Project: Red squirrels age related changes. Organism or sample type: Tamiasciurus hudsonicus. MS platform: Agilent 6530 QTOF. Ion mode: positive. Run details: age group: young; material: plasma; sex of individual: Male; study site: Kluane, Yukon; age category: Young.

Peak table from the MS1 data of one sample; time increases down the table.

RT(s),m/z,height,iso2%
1418,848.579,5.5e3,-
1418,147.953,4.3e3,-
1418,595.421,3.1e3,-
1418,816.577,2.9e3,-
1418,463.378,6.5e3,-
1418,467.352,5.4e3,-
1418,760.549,3.2e3,-
1418,393.301,2.9e3,-
1418,798.560,2.8e3,-
1419,420.775,1.0e4,-
1419,425.340,7.0e3,-
1419,385.346,4.3e3,-
1419,568.372,3.2e3,-
1419,340.356,3.5e3,-
1419,555.403,3.2e3,-
1419,181.123,2.7e3,-
1419,323.293,2.7e3,-
1420,357.250,1.2e4,-
1420,126.986,4.3e3,-
1420,796.550,4.2e3,-
1420,864.576,3.7e3,-
1420,386.751,3.4e3,-
1420,451.284,1.4e4,-
1420,351.257,6.6e3,-
1420,706.557,4.2e3,-
1420,392.284,4.1e3,-
1420,410.258,3.8e3,-
1420,196.646,3.0e3,-
1420,671.480,2.8e3,-
1420,771.523,2.8e3,-
1420,603.538,2.6e3,-
1420,372.254,2.6e3,-
1421,727.546,5.6e3,-
1421,551.376,5.6e3,-
1421,748.550,4.7e3,-
1421,749.543,3.4e3,-
1421,167.068,2.6e3,-
1421,272.948,2.6e3,-
1422,185.109,3.5e3,-
1422,473.358,3.3e3,-
1422,290.928,2.9e3,-
1422,127.957,1.2e4,-
1422,517.387,8.5e3,-
1422,566.419,3.8e3,-
1422,671.565,3.2e3,-
1422,909.782,2.7e3,-
1422,911.737,2.6e3,-
1423,323.710,9.9e3,-
1423,936.733,8.0e3,-
1423,881.742,2.7e3,-
1423,167.010,6.2e3,-
1423,419.766,4.0e3,-
1423,388.354,2.9e3,-
1424,101.965,8.5e3,-
1424,182.970,8.5e3,-
1424,437.360,6.7e3,15
1424,122.977,3.2e3,-
1424,740.563,9.7e3,-
1424,169.984,7.7e3,-
1424,953.741,7.2e3,-
1424,159.982,7.2e3,-
1424,214.988,3.9e3,-
1424,608.997,3.5e3,-
1424,718.580,2.9e3,-
1424,92.967,2.8e3,-
1425,937.739,3.5e3,-
1425,581.449,3.1e3,-
1425,742.519,3.5e3,-
1426,750.548,1.1e4,19
1426,846.571,4.7e3,-
1426,378.245,4.0e3,-
1426,379.245,1.1e4,-
1426,781.510,4.4e3,-
1426,791.527,3.5e3,-
1426,820.547,3.4e3,-
1426,726.541,2.7e3,-
1426,783.517,2.6e3,-
1427,800.578,1.4e4,-
1427,971.741,7.4e3,34
1427,492.409,7.1e3,14
1427,475.378,5.7e3,-
1427,520.438,5.6e3,-
1427,885.610,4.3e3,-
1427,113.976,4.1e3,-
1427,155.003,4.0e3,-
1427,850.589,3.6e3,-
1427,862.611,3.1e3,-
1428,625.411,1.6e4,16
1428,380.267,1.4e4,-
1428,926.618,7.2e3,-
1428,776.536,6.6e3,-
1428,406.759,6.0e3,-
1428,778.549,2.6e3,-
1429,173.961,9.9e3,-
1429,955.755,8.3e3,28
1429,409.768,3.0e3,-
1429,599.429,1.0e4,-
1429,731.567,3.9e3,-
1430,738.548,6.5e3,32
1430,138.972,5.0e3,-
1430,205.988,4.0e3,-
1430,187.983,2.9e3,-
1430,677.557,5.2e3,-
1430,704.534,4.7e3,-
1430,188.979,3.6e3,-
1430,879.738,3.1e3,-
1430,909.780,3.0e3,-
1431,699.543,4.9e3,-
1431,673.586,2.7e3,-
1432,559.396,1.1e4,-
1432,778.540,1.1e4,-
1432,784.509,8.6e3,-
1432,769.507,7.6e3,56
1432,708.531,7.5e3,-
1432,755.033,7.1e3,-
1432,393.756,6.3e3,-
1432,801.546,5.6e3,-
1432,373.244,5.3e3,-
1432,568.383,5.1e3,-
1432,394.263,3.3e3,-
1432,764.524,3.3e3,-
1432,394.757,3.2e3,-
1432,413.268,3.0e3,-
1432,758.556,2.7e3,-
1432,567.385,2.7e3,-
1432,625.910,2.7e3,-
1432,481.371,1.7e4,-
1432,741.552,1.2e4,-
1432,779.537,1.2e4,-
1432,453.337,5.6e3,-
1432,773.521,4.9e3,-
1432,777.537,3.9e3,-
1432,781.520,3.7e3,-
1432,451.288,3.4e3,-
1432,791.501,3.1e3,-
1433,826.581,9.0e3,37
1433,459.387,3.7e3,-
1433,379.263,2.9e3,-
1433,492.440,3.4e3,-
1433,828.566,3.2e3,-
1434,915.737,1.6e4,33
1434,762.562,5.9e3,-
1434,169.124,3.2e3,-
1434,243.169,3.0e3,-
1434,322.679,1.1e4,-
1434,585.358,1.0e4,-
1434,800.575,8.3e3,-
1434,727.571,7.6e3,-
1434,189.638,7.1e3,-
1434,516.364,5.6e3,-
1434,910.647,4.6e3,-
1434,627.339,4.3e3,-
1434,263.683,3.9e3,-
1434,790.061,3.9e3,-
1434,911.663,3.2e3,-
1434,786.595,3.0e3,-
1434,676.526,2.6e3,-
1435,848.559,1.3e4,-
1435,649.330,1.1e4,53
1435,578.449,1.0e4,-
1435,575.363,8.7e3,-
1435,631.349,7.9e3,-
1435,442.322,6.0e3,-
1435,434.143,5.6e3,-
1435,74.097,5.3e3,-
1435,847.559,4.4e3,-
1435,688.330,4.4e3,-
1435,323.678,4.2e3,-
1435,576.862,3.7e3,-
1435,574.363,2.8e3,-
1435,682.473,2.8e3,-
1435,647.327,2.8e3,-
1435,343.194,2.8e3,-
1435,642.324,2.6e3,-
1435,566.875,9.8e3,-
1435,313.692,7.0e3,-
1435,379.217,3.0e3,-
1436,567.869,5.7e3,-
1436,537.417,3.9e3,-
1436,590.476,3.8e3,-
1436,923.133,3.5e3,-
1436,664.527,2.9e3,-
1437,672.338,8.3e3,-
1437,915.145,8.1e3,-
1437,626.330,5.5e3,-
1437,940.148,2.6e3,-
1437,535.410,3.6e3,-
1437,827.062,3.1e3,-
1437,917.527,2.6e3,-
1438,752.522,1.8e4,-
1438,559.373,1.3e4,-
1438,550.882,1.2e4,-
1438,314.683,1.0e4,-
1438,983.733,8.4e3,-
1438,562.450,4.3e3,-
1438,386.123,3.5e3,-
1438,633.335,1.4e4,50
1438,615.362,1.1e4,15
1438,315.681,5.1e3,-
1438,305.695,4.9e3,-
1438,743.546,3.2e3,-
1438,649.944,2.8e3,-
1439,750.561,3.8e3,-
1439,621.373,3.5e3,-
1439,700.567,3.4e3,-
1439,623.319,2.7e3,71
1439,715.575,1.1e4,17
1439,768.554,7.8e3,21
1439,726.543,7.8e3,-
1439,384.745,5.3e3,-
1439,611.348,3.3e3,47
1439,738.532,3.1e3,-
1440,142.991,7.2e3,-
1440,421.755,3.1e3,-
1440,664.522,2.9e3,-
1440,365.321,2.7e3,-
1440,764.549,2.7e3,-
1440,826.546,7.2e3,-
1441,167.010,5.2e3,-
1441,608.998,3.0e3,-
1441,141.960,1.6e4,-
1441,702.546,8.5e3,-
1441,176.953,4.8e3,-
1441,98.961,4.2e3,-
1441,133.930,3.9e3,-
1441,701.559,3.7e3,-
1441,188.979,3.0e3,-
1441,122.978,2.7e3,-
1442,140.995,1.6e4,-
1442,173.962,8.8e3,-
1442,174.958,7.9e3,-
1442,101.965,7.4e3,-
1442,935.731,6.3e3,35
1442,155.003,3.7e3,-
1442,953.742,3.7e3,45
1442,933.717,3.4e3,-
1442,917.719,3.0e3,37
1442,409.754,1.3e4,-
1442,127.957,1.2e4,-
1442,159.982,6.2e3,-
1442,126.986,4.1e3,-
1442,147.953,3.5e3,-
1442,135.927,2.8e3,-
1443,854.569,1.2e4,25
1443,876.550,9.7e3,23
1443,718.541,7.4e3,-
1443,836.497,4.5e3,-
1443,138.972,4.4e3,-
1443,713.561,3.7e3,-
1443,447.383,3.7e3,-
1443,861.503,3.0e3,-
1443,589.248,7.7e3,-
1443,476.315,7.5e3,-
1443,691.574,5.9e3,-
1443,846.526,4.4e3,-
1443,858.486,2.8e3,-
1443,840.512,2.8e3,-
1443,398.763,2.8e3,-
1443,764.044,2.6e3,-
1444,787.530,6.4e3,-
1444,752.041,5.6e3,-
1444,761.537,3.0e3,-
1444,785.523,2.7e3,-
1444,749.037,8.2e3,-
1444,758.023,5.5e3,-
1444,741.533,3.6e3,-
1444,844.507,2.9e3,-
1445,792.551,9.0e3,40
1445,776.578,8.0e3,-
1445,400.264,3.2e3,-
1445,373.262,2.7e3,-
1445,731.534,1.5e4,-
1446,397.264,4.8e3,-
1446,731.033,4.5e3,-
1446,184.073,3.1e3,-
1446,381.251,8.8e3,-
1446,728.035,4.0e3,57
1446,392.763,2.9e3,-
1447,380.252,1.6e4,-
1447,401.764,1.1e4,-
1447,799.509,8.1e3,-
1447,379.252,5.4e3,-
1447,399.764,5.9e3,-
1447,752.546,5.0e3,-
1447,761.031,2.9e3,-
1448,852.553,1.6e4,-
1448,728.554,8.6e3,-
1448,788.532,5.3e3,-
1448,434.762,3.7e3,-
1448,786.040,3.2e3,-
1448,750.537,2.7e3,-
1448,796.519,3.1e3,-
1449,777.561,4.9e3,-
1449,783.029,4.7e3,42
1449,777.050,4.1e3,-
1449,815.534,2.6e3,-
1449,774.045,8.1e3,-
1449,431.751,6.0e3,-
1449,403.756,5.5e3,-
1449,526.330,3.2e3,-
1449,886.511,3.0e3,54
1449,909.526,2.8e3,-
1449,910.513,2.6e3,-
1450,825.548,9.5e3,-
1450,431.749,7.6e3,-
1450,361.168,5.6e3,46
1450,834.528,5.2e3,-
1450,430.748,3.7e3,-
1450,804.034,3.7e3,-
1450,432.750,3.6e3,-
1450,908.498,3.0e3,-
1450,775.536,2.7e3,-
1450,391.755,1.1e4,-
1450,794.544,5.7e3,-
1450,795.034,4.9e3,-
1450,824.571,4.0e3,-
1450,765.533,3.9e3,-
1450,464.315,3.9e3,-
1451,814.041,8.9e3,-
1451,816.545,5.9e3,-
1451,822.530,5.8e3,-
1451,797.528,3.7e3,-
1451,792.027,3.5e3,-
1451,824.034,2.6e3,-
1452,789.035,4.4e3,-
1452,759.564,3.3e3,-
1453,800.577,5.4e3,-
1453,810.031,3.4e3,-
1454,740.526,1.7e4,13
1454,810.532,1.2e4,-
1454,285.133,6.1e3,-
1454,803.041,5.8e3,-
1454,788.541,5.5e3,-
1454,502.330,1.7e4,-
1454,419.749,1.3e4,-
1454,337.167,1.0e4,-
1454,420.748,6.0e3,-
1454,418.748,5.7e3,-
1455,762.516,5.7e3,-
1455,792.039,3.3e3,-
1455,751.573,1.4e4,-
1455,384.272,5.9e3,-
1455,866.521,5.0e3,-
1455,678.544,4.5e3,-
1455,923.498,3.7e3,-
1455,803.560,3.4e3,-
1455,820.555,2.6e3,-
1456,367.336,1.1e4,-
1456,615.262,1.0e4,17
1456,884.496,4.7e3,65
1456,872.536,4.4e3,-
1456,140.995,1.2e4,-
1456,824.566,5.7e3,-
1456,159.982,4.8e3,-
1456,116.986,4.4e3,-
1456,862.509,4.2e3,54
1456,716.559,3.6e3,-
1456,874.494,3.0e3,-
1456,205.987,2.6e3,-
1457,145.954,1.7e4,16
1457,186.981,1.6e4,-
1457,794.566,1.4e4,-
1457,99.969,1.4e4,-
1457,816.547,8.6e3,51
1457,776.544,5.5e3,-
1457,167.010,4.5e3,-
1457,174.958,4.1e3,-
1457,627.535,3.5e3,-
1457,113.976,3.2e3,-
1457,98.962,3.0e3,-
1457,141.959,1.2e4,-
1457,101.965,6.3e3,-
1457,777.033,5.8e3,-
1457,780.039,5.6e3,-
1457,142.990,5.2e3,-
1457,450.298,4.6e3,-
1457,909.541,4.1e3,-
1457,786.026,3.2e3,-
1457,749.610,3.0e3,-
1458,469.365,1.6e4,-
1458,429.373,1.1e4,-
1458,127.957,8.0e3,-
1458,126.985,3.0e3,-
1458,763.047,2.9e3,-
1458,856.566,2.8e3,-
1458,752.023,2.7e3,-
1458,796.576,7.1e3,-
1458,404.761,5.3e3,-
1458,797.561,4.7e3,-
1458,738.546,3.6e3,-
1458,798.546,3.6e3,-
1458,800.530,3.3e3,-
1458,771.032,2.7e3,-
1459,372.272,1.6e4,-
1459,381.259,3.4e3,-
1459,401.768,3.2e3,-
1460,775.051,5.9e3,-
1460,908.491,3.4e3,-
1460,784.038,3.4e3,-
1460,890.522,3.3e3,31
